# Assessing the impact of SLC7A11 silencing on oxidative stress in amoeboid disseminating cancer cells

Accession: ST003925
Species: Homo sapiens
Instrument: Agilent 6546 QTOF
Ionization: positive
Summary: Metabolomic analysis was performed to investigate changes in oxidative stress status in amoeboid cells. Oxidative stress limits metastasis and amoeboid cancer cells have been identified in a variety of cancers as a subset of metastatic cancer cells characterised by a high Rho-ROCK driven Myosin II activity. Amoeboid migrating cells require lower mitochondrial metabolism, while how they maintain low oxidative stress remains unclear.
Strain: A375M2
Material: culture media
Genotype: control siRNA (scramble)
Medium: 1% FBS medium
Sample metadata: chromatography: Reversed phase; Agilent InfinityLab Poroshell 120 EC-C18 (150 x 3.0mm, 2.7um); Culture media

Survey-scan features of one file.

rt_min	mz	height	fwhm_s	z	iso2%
7.25	414.995	1.1e4	8	-	-
7.25	307.063	1.0e4	5	-	-
7.25	678.945	9.9e3	7	-	-
7.25	483.136	9.7e3	6	-	-
7.25	465.026	9.6e3	7	-	-
7.25	271.062	8.6e3	23	-	-
7.25	352.145	5.9e3	4	-	-
7.25	731.118	5.9e3	8	-	-
7.25	753.096	5.8e3	6	-	-
7.26	181.104	3.3e4	19	-	-
7.26	326.130	1.7e4	9	1	-
7.26	200.119	1.1e4	22	-	-
7.26	374.912	9.8e3	43	-	-
7.26	153.039	8.3e3	11	-	-
7.26	741.069	7.9e3	6	-	-
7.26	433.166	7.8e3	10	-	-
7.26	309.153	5.5e3	9	-	-
7.28	175.085	3.0e4	6	1	-
7.28	203.080	2.9e4	6	-	-
7.28	158.058	2.2e4	7	-	-
7.28	221.090	1.7e4	8	-	-
7.28	157.075	1.6e4	7	-	-
7.28	529.124	9.1e3	5	-	-
7.28	198.961	7.2e3	18	-	-
7.28	485.098	6.7e3	6	-	-
7.28	327.114	6.3e3	10	-	-
7.28	158.127	6.2e3	7	-	-
7.28	294.140	5.7e3	4	-	-
7.30	193.096	3.6e4	6	-	-
7.30	317.119	2.9e4	5	-	-
7.30	250.135	2.5e4	6	-	-
7.30	487.016	2.4e4	9	1	-
7.30	123.078	1.8e4	6	-	-
7.30	211.116	1.4e4	6	-	-
7.30	317.070	1.3e4	6	-	-
7.30	662.977	1.0e4	7	-	-
7.30	557.118	7.6e3	5	-	-
7.30	129.073	7.4e3	7	-	-
7.30	583.151	6.4e3	4	-	-
7.30	140.081	5.9e3	4	-	-
7.30	471.038	5.7e3	5	-	-
7.30	401.164	5.5e3	4	-	-
7.31	199.052	3.0e4	5	-	-
7.31	277.138	2.5e4	4	-	-
7.31	262.163	2.5e4	6	-	-
7.31	122.026	1.9e4	6	-	-
7.31	579.985	1.3e4	6	-	-
7.31	166.071	1.3e4	7	-	-
7.31	203.055	1.2e4	6	-	-
7.31	311.053	1.2e4	6	-	-
7.31	231.132	1.2e4	6	-	-
7.31	320.071	1.1e4	5	-	-
7.31	305.118	8.5e3	5	-	-
7.31	103.020	8.4e3	4	-	-
7.31	508.998	7.8e3	10	-	-
7.31	237.120	6.6e3	12	-	-
7.31	144.064	6.5e3	6	-	-
7.31	155.116	6.4e3	6	-	-
7.31	124.075	6.2e3	10	-	-
7.31	190.069	5.6e3	6	-	-
7.31	775.340	5.3e3	4	-	-
7.31	684.959	5.2e3	8	-	-
7.33	167.080	3.6e4	13	1	-
7.33	168.062	2.7e4	5	-	-
7.33	196.124	2.6e4	14	-	-
7.33	142.085	2.1e4	13	1	-
7.33	404.023	1.0e4	5	-	-
7.33	167.116	5.6e3	16	-	-
7.35	213.122	2.4e4	12	1	-
7.35	169.132	1.5e4	12	-	-
7.35	186.074	9.3e3	6	-	-
7.35	295.058	8.1e3	10	-	-
7.35	292.124	6.8e3	7	-	-
7.36	245.147	2.0e4	9	-	-
7.36	153.101	1.6e4	13	-	-
7.36	378.174	1.2e4	8	1	-
7.36	132.065	1.2e4	7	-	-
7.36	279.071	7.8e3	12	-	-
7.36	279.063	7.4e3	13	-	-
7.38	155.080	2.5e4	21	-	-
7.38	239.032	2.0e4	6	-	-
7.38	634.984	1.7e4	6	-	-
7.38	259.073	1.2e4	6	-	-
7.38	153.064	1.1e4	21	-	-
7.38	434.210	7.7e3	8	-	-
7.38	672.930	6.8e3	6	-	-
7.38	285.037	6.5e3	13	-	-
7.38	454.178	6.4e3	5	-	-
7.38	286.083	5.7e3	13	-	-
7.40	157.096	3.1e4	20	-	-
7.40	245.122	2.7e4	8	-	-
7.40	139.085	1.8e4	5	-	-
7.40	217.117	1.7e4	14	-	-
7.40	150.053	1.4e4	6	-	-
7.40	443.043	1.2e4	5	-	-
7.40	439.110	1.1e4	5	-	-
7.40	703.124	1.0e4	4	-	-
7.40	213.068	9.8e3	6	-	-
7.40	566.841	8.9e3	37	-	-
7.40	496.967	8.8e3	6	-	-
7.40	507.202	6.8e3	7	-	-
7.40	311.119	6.5e3	12	-	-
7.40	102.054	6.1e3	15	-	-
7.40	380.092	6.1e3	7	-	-
7.40	182.109	5.9e3	7	-	-
7.40	101.070	5.2e3	28	-	-
7.41	165.030	3.0e4	7	-	-
7.41	159.064	2.1e4	6	-	-
7.41	109.004	1.6e4	7	-	-
7.41	144.101	1.1e4	6	-	-
7.41	392.189	6.8e3	5	-	-
7.41	122.059	6.5e3	14	-	-
7.43	152.055	3.0e4	7	-	-
7.43	291.098	2.0e4	11	-	-
7.43	204.047	1.5e4	10	-	-
7.43	297.099	1.3e4	7	-	-
7.43	320.094	1.3e4	8	-	-
7.43	182.056	1.0e4	8	-	-
7.43	261.094	7.9e3	13	-	-
7.43	376.891	7.8e3	34	-	-
7.43	279.068	7.7e3	10	-	-
7.43	477.006	5.4e3	12	-	-
7.43	285.091	5.2e3	9	-	-
7.45	285.079	3.3e4	13	-	-
7.45	197.117	2.4e4	13	-	-
7.45	177.101	1.5e4	10	-	-
7.45	240.082	1.5e4	7	-	-
7.45	151.060	1.4e4	8	-	-
7.45	455.025	1.1e4	12	-	-
7.45	418.189	7.6e3	6	-	-
7.45	186.037	7.1e3	8	-	-
7.45	326.143	5.2e3	4	-	-
7.46	285.020	2.6e4	13	1	-
7.46	127.061	2.1e4	11	-	-
7.46	194.102	1.9e4	6	-	-
7.46	616.254	1.9e4	6	1	-
7.46	160.041	8.7e3	14	-	-
7.46	227.134	7.9e3	6	-	-
7.46	103.020	7.6e3	9	-	-
7.46	184.005	6.6e3	7	-	-
7.46	142.031	6.0e3	10	-	-
7.48	487.015	3.6e4	6	1	-
7.48	156.064	3.1e4	6	-	-
7.48	186.057	1.8e4	14	-	-
7.48	197.988	1.7e4	14	-	-
7.48	317.069	1.6e4	6	-	-
7.48	311.053	1.5e4	6	-	-
7.48	184.050	1.3e4	18	-	-
7.48	211.142	1.2e4	5	-	-
7.48	557.118	1.0e4	6	-	-
7.48	636.945	9.8e3	14	-	-
7.48	662.978	9.4e3	6	-	-
7.48	508.995	9.0e3	6	-	-
7.48	471.038	8.8e3	5	-	-
7.48	583.149	8.0e3	4	-	-
7.48	229.062	6.7e3	7	-	-
7.48	156.010	6.6e3	13	-	-
7.48	271.051	5.9e3	9	-	-
7.48	707.045	5.8e3	6	-	-
7.48	493.032	5.6e3	5	-	-
7.48	658.925	5.5e3	15	-	-
7.48	638.234	5.4e3	5	-	-
7.50	137.045	3.6e4	6	-	-
7.50	423.097	3.3e4	8	1	-
7.50	305.083	3.3e4	7	1	-
7.50	392.119	2.9e4	8	1	13
7.50	291.036	2.2e4	15	-	-
7.50	199.096	1.9e4	3	-	-
7.50	191.080	1.8e4	7	-	-
7.50	147.077	1.1e4	6	-	-
7.50	222.068	1.1e4	5	-	-
7.50	531.086	9.2e3	6	1	-
7.50	409.124	9.0e3	13	-	-
7.50	112.075	8.4e3	5	-	-
7.50	658.238	7.9e3	5	-	-
7.50	524.962	7.9e3	5	-	-
7.50	245.084	7.6e3	5	-	-
7.50	445.005	7.5e3	9	-	-
7.50	173.080	7.2e3	4	-	-
7.50	202.082	6.7e3	15	-	-
7.50	398.200	6.5e3	8	-	-
7.50	146.070	6.4e3	4	-	-
7.50	251.098	6.1e3	11	-	-
7.50	191.050	6.0e3	4	-	-
7.50	666.236	5.6e3	5	-	-
7.51	300.154	2.8e4	8	-	-
7.51	209.100	2.1e4	10	-	-
7.51	262.114	1.5e4	6	-	-
7.51	675.290	1.5e4	5	-	-
7.51	174.055	9.8e3	8	-	-
7.51	343.091	9.5e3	10	-	-
7.51	391.114	8.8e3	14	-	-
7.51	146.059	7.4e3	8	-	-
7.51	445.079	6.6e3	7	-	-
7.51	200.103	6.4e3	9	-	-
7.51	338.108	6.4e3	4	-	-
7.51	235.105	5.3e3	17	-	-
7.53	239.112	2.5e4	11	1	-
7.53	152.069	1.2e4	25	-	-
7.53	237.082	5.5e3	17	-	-
7.53	336.089	5.4e3	8	-	-
7.55	167.091	3.6e4	5	-	-
7.55	169.096	2.3e4	6	-	-
7.55	253.114	2.1e4	6	1	-
7.55	134.059	1.4e4	7	-	-
7.55	237.132	8.0e3	5	-	-
7.56	218.080	1.0e4	6	-	-
7.56	252.142	6.5e3	23	-	-
7.56	232.128	5.6e3	5	-	-
7.56	243.132	5.3e3	12	-	-
7.58	118.064	8.2e3	6	-	-
7.58	498.929	7.8e3	17	-	-
7.60	144.047	3.0e4	6	1	-
7.60	117.056	2.8e4	6	-	-
7.60	142.064	2.2e4	5	-	-
7.60	159.066	1.6e4	7	-	-
7.60	158.058	1.5e4	6	-	-
7.60	113.028	1.4e4	6	-	-
7.60	212.045	1.2e4	8	-	-
7.60	161.086	1.1e4	7	-	-
7.60	103.053	1.1e4	7	-	-
7.60	105.069	1.0e4	5	-	-
7.60	311.136	9.5e3	4	-	-
7.60	105.044	7.7e3	6	-	-
7.61	211.106	1.6e4	10	1	-
7.61	229.153	1.5e4	12	-	-
7.61	482.963	1.3e4	15	1	-
7.61	308.067	1.2e4	6	-	-
7.61	235.073	1.0e4	7	-	-
7.61	245.097	8.1e3	5	-	-
7.61	198.072	7.5e3	6	-	-
7.61	182.011	6.7e3	22	-	-
7.61	469.005	5.7e3	23	-	-
7.63	118.085	2.9e4	5	-	-
7.63	273.106	2.6e4	5	-	-
7.63	304.094	2.5e4	8	1	-
7.63	326.075	1.6e4	6	-	-
7.63	269.109	1.6e4	6	-	-
7.63	136.061	1.3e4	6	-	-
7.63	140.949	1.0e4	21	-	-
7.63	360.124	9.8e3	9	1	-
7.63	228.104	9.2e3	5	-	-
7.63	308.083	7.5e3	7	-	-
7.63	520.026	7.5e3	18	-	-
7.63	265.078	7.2e3	5	-	-
7.63	229.104	7.0e3	4	-	-
7.63	287.067	7.0e3	8	-	-
7.63	250.091	5.2e3	6	-	-
7.65	198.939	1.8e4	32	-	-
7.65	180.929	1.6e4	31	-	-
7.65	184.095	1.6e4	5	-	-
7.65	144.064	1.2e4	15	-	-
7.65	127.049	9.1e3	8	-	-
7.65	282.891	6.2e3	27	-	-
7.66	257.039	2.9e4	10	1	-
7.66	117.930	1.0e4	21	-	-
7.66	295.137	9.9e3	11	-	-
7.66	109.942	7.3e3	22	-	-
7.66	738.201	6.7e3	7	-	-
7.66	112.050	6.5e3	7	-	-
7.66	118.927	6.4e3	22	-	-
7.66	263.144	5.3e3	11	-	-
7.68	116.940	2.7e4	23	-	-
7.68	380.091	1.3e4	6	1	-
7.68	239.965	8.5e3	23	-	-
7.68	218.888	8.1e3	23	-	-
7.68	258.880	7.4e3	19	-	-
7.68	252.863	6.7e3	31	-	-
7.68	136.930	6.6e3	21	-	-
7.68	134.026	6.5e3	5	-	-
7.68	610.803	5.9e3	37	-	-
7.68	302.890	5.6e3	30	-	-
7.70	236.898	3.5e4	31	-	-
7.70	183.111	2.6e4	7	1	-
7.70	367.147	1.8e4	8	1	-
7.70	298.868	1.2e4	26	-	-
7.70	292.138	6.1e3	10	-	-
7.70	247.106	5.2e3	8	-	-
7.71	374.902	1.0e4	20	1	-
7.71	249.132	9.2e3	4	-	-
7.71	372.869	6.5e3	35	-	-
7.71	102.942	5.9e3	21	-	-
7.71	287.148	5.8e3	5	-	-
7.71	170.079	5.2e3	11	-	-
7.73	200.090	2.9e4	8	1	-
7.73	428.826	2.3e4	22	-	-
7.73	273.142	1.8e4	8	1	-
7.73	155.080	1.7e4	8	1	-
7.73	255.132	1.6e4	7	1	-
7.73	227.137	1.3e4	10	-	-
7.73	351.200	1.1e4	6	-	-
7.73	258.057	8.5e3	14	-	-
7.73	441.169	7.4e3	8	-	-
7.73	138.090	6.7e3	6	-	-
7.73	604.788	6.1e3	31	-	-
7.73	787.080	5.8e3	5	-	-
7.73	218.909	5.4e3	31	-	-
7.73	210.111	5.3e3	6	-	-
7.75	102.925	2.8e4	22	-	-
7.75	289.077	1.7e4	6	-	-
7.75	279.099	1.5e4	5	-	-
7.75	150.057	1.2e4	6	-	-
7.75	324.153	1.0e4	6	-	-
7.75	611.114	9.7e3	6	1	-
7.75	272.122	8.0e3	12	1	-
7.75	293.042	6.8e3	25	-	-
7.75	200.928	5.5e3	33	-	-
7.76	411.185	2.4e4	8	1	-
7.76	196.915	1.1e4	30	-	-
7.76	218.053	7.8e3	4	-	-
7.76	186.111	6.5e3	5	-	-
7.76	230.889	6.4e3	30	-	-
7.76	315.143	6.2e3	6	-	-
7.78	433.166	2.4e4	7	1	59
7.78	384.112	1.9e4	5	1	-
7.78	302.193	1.2e4	5	-	-
7.78	218.938	1.1e4	35	-	-
7.78	198.072	9.6e3	5	-	-
7.78	126.935	9.1e3	20	-	-
7.78	252.071	8.9e3	5	-	-
7.78	290.157	5.3e3	4	-	-
7.78	245.057	5.2e3	4	-	-
7.80	423.097	2.3e4	5	-	-
7.80	495.117	1.3e4	5	-	-
7.80	246.933	9.1e3	33	-	-
7.80	168.089	8.0e3	16	-	-
7.80	766.046	7.1e3	5	-	-
7.80	313.136	7.0e3	4	-	-
7.80	477.107	6.7e3	4	-	-
7.80	339.052	6.1e3	4	-	-
7.81	213.122	3.1e4	9	1	-
7.81	122.069	2.5e4	14	-	-
7.81	328.136	1.5e4	10	1	-
7.81	275.108	1.2e4	6	-	-
7.81	311.125	1.0e4	5	1	-
7.81	262.163	1.0e4	4	-	-
7.81	199.055	1.0e4	10	-	-
7.81	159.026	9.1e3	8	-	-
7.81	477.007	8.2e3	9	-	-
7.81	334.109	7.2e3	6	-	-
7.81	503.208	6.7e3	4	-	-
7.81	281.105	6.4e3	4	-	-
7.81	153.101	6.2e3	10	-	-
7.83	142.085	2.4e4	8	-	-
7.83	455.026	1.7e4	8	-	-
7.83	169.132	1.4e4	9	-	-
7.83	242.130	6.5e3	5	-	-
7.83	279.064	6.4e3	9	-	-
7.83	279.072	5.4e3	7	-	-
7.85	180.087	1.3e4	6	-	-
7.85	402.073	8.2e3	8	-	-
7.85	471.194	5.3e3	5	-	-
7.86	251.075	1.8e4	6	1	-
7.86	106.064	1.4e4	12	-	-
7.86	350.118	1.1e4	11	-	-
7.86	344.071	8.7e3	6	-	-
7.86	336.149	7.0e3	8	-	-
7.86	529.094	6.9e3	10	-	-
7.86	110.034	5.7e3	6	-	-
7.86	274.060	5.7e3	7	-	-
7.88	285.080	3.6e4	8	1	-
7.88	353.140	3.1e4	8	1	-
7.88	518.209	3.0e4	9	1	-
7.88	326.076	2.9e4	7	1	-
7.88	401.976	2.6e4	11	1	-
7.88	567.052	2.5e4	10	1	-
7.88	397.107	2.5e4	8	1	-
7.88	242.915	2.3e4	13	-	-
7.88	117.056	2.2e4	12	-	-
7.88	391.091	1.9e4	9	1	-
7.88	148.074	1.8e4	12	-	-
7.88	444.141	1.7e4	6	1	-
7.88	584.167	1.5e4	8	1	-
7.88	304.094	1.5e4	8	1	-
7.88	556.167	1.5e4	8	1	-
7.88	609.219	1.3e4	6	1	-
7.88	578.150	1.3e4	8	-	-
7.88	423.958	1.3e4	10	-	-
7.88	589.034	1.3e4	9	1	-
7.88	611.016	1.3e4	8	1	-
7.88	429.974	1.2e4	9	-	-
7.88	798.075	8.9e3	8	1	-
7.88	617.033	8.5e3	7	-	-
7.88	562.172	8.5e3	8	-	-
7.88	456.823	8.4e3	12	-	-
7.88	599.920	8.3e3	9	-	-
7.88	643.882	8.1e3	10	-	-
7.88	429.231	7.8e3	7	-	-
7.88	621.900	7.6e3	9	-	-
7.88	264.897	7.2e3	10	-	-
7.88	830.939	7.1e3	8	-	-
7.88	472.139	7.1e3	5	-	-
7.88	428.165	6.9e3	6	1	-
7.88	748.094	6.1e3	8	-	-
7.88	332.165	5.5e3	10	-	-
7.88	665.865	5.2e3	6	-	-
7.88	458.119	5.2e3	12	-	-
7.88	649.899	5.2e3	7	-	-
7.90	101.038	2.2e4	12	-	-
7.90	227.100	1.5e4	5	-	-
